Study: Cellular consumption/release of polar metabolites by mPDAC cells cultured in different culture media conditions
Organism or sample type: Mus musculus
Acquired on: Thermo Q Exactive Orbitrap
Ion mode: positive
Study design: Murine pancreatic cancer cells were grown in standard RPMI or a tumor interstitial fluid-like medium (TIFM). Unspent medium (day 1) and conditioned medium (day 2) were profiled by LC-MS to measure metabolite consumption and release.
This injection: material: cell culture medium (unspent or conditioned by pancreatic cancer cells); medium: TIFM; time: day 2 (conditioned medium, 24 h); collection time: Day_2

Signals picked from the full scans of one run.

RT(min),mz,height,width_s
2.35,314.218,2.2e5,12
2.35,297.134,1.9e5,13
2.35,662.509,1.4e5,12
2.35,716.937,1.2e5,5
2.37,745.560,2.0e5,13
2.37,193.144,1.9e5,7
2.37,246.171,1.7e5,21
2.39,226.181,8.1e5,11
2.39,357.279,4.3e5,9
2.39,496.364,2.4e5,13
2.39,776.623,1.9e5,12
2.39,585.272,1.5e5,6
2.39,314.278,1.4e5,18
2.39,241.144,1.2e5,15
2.41,384.224,7.0e5,11
2.41,327.202,5.4e5,9
2.41,259.155,4.9e5,8
2.41,187.145,2.9e5,17
2.41,294.156,1.8e5,14
2.41,183.102,1.7e5,21
2.41,320.367,1.7e5,31
2.41,415.283,1.7e5,14
2.41,773.590,1.2e5,9
2.41,266.174,1.0e5,5
2.43,294.192,7.2e5,9
2.43,277.165,3.4e5,9
2.43,566.429,2.8e5,13
2.43,190.144,2.0e5,9
2.43,270.192,1.9e5,9
2.43,253.165,1.4e5,6
2.43,583.456,1.4e5,13
2.43,746.564,1.2e5,11
2.43,276.145,1.1e5,12
2.43,159.562,8.5e4,16
2.45,324.202,2.9e5,9
2.45,309.182,1.8e5,11
2.45,619.528,1.5e5,23
2.45,485.273,1.4e5,25
2.45,292.176,1.3e5,12
2.45,270.156,1.2e5,5
2.45,934.641,6.9e4,22
2.47,470.371,9.4e5,11
2.47,323.171,5.5e5,8
2.47,215.128,4.8e5,8
2.47,230.176,2.5e5,8
2.47,165.076,2.4e5,10
2.47,326.199,2.3e5,6
2.47,400.245,2.2e5,28
2.47,305.158,1.9e5,7
2.47,248.150,1.8e5,10
2.47,367.197,1.8e5,11
2.47,682.470,1.8e5,5
2.47,232.155,1.7e5,10
2.47,228.124,1.7e5,20
2.47,212.165,1.5e5,8
2.47,253.155,1.3e5,59
2.47,169.086,1.1e5,14
2.47,167.107,1.0e5,11
2.47,274.166,9.4e4,13
2.47,672.912,9.3e4,10
2.49,280.176,7.1e5,7
2.49,245.139,4.7e5,7
2.49,201.160,4.5e5,10
2.49,654.440,4.0e5,8
2.49,128.107,3.7e5,10
2.49,236.167,3.4e5,8
2.49,263.150,2.8e5,6
2.49,200.146,2.7e5,12
2.49,250.166,2.5e5,8
2.49,333.335,2.3e5,79
2.49,230.140,2.1e5,17
2.49,159.504,2.0e5,5
2.49,89.060,1.8e5,14
2.49,233.139,1.7e5,7
2.49,209.139,1.4e5,7
2.49,246.134,1.3e5,12
2.49,282.173,1.3e5,7
2.49,180.102,1.3e5,18
2.49,221.170,1.2e5,8
2.49,262.145,1.1e5,20
2.49,159.446,1.0e5,12
2.49,176.107,9.4e4,8
2.49,132.102,7.9e4,46
2.49,330.203,7.7e4,12
2.51,279.145,9.1e5,7
2.51,261.122,8.6e5,12
2.51,296.171,7.2e5,8
2.51,174.113,4.9e5,11
2.51,165.114,4.1e5,10
2.51,133.086,4.0e5,10
2.51,177.113,3.6e5,11
2.51,193.134,2.7e5,21
2.51,234.134,2.6e5,8
2.51,216.160,2.6e5,7
2.51,218.139,2.5e5,10
2.51,306.182,2.1e5,12
2.51,255.121,2.0e5,6
2.51,173.129,1.9e5,8
2.51,335.358,1.9e5,28
2.51,121.097,1.9e5,7
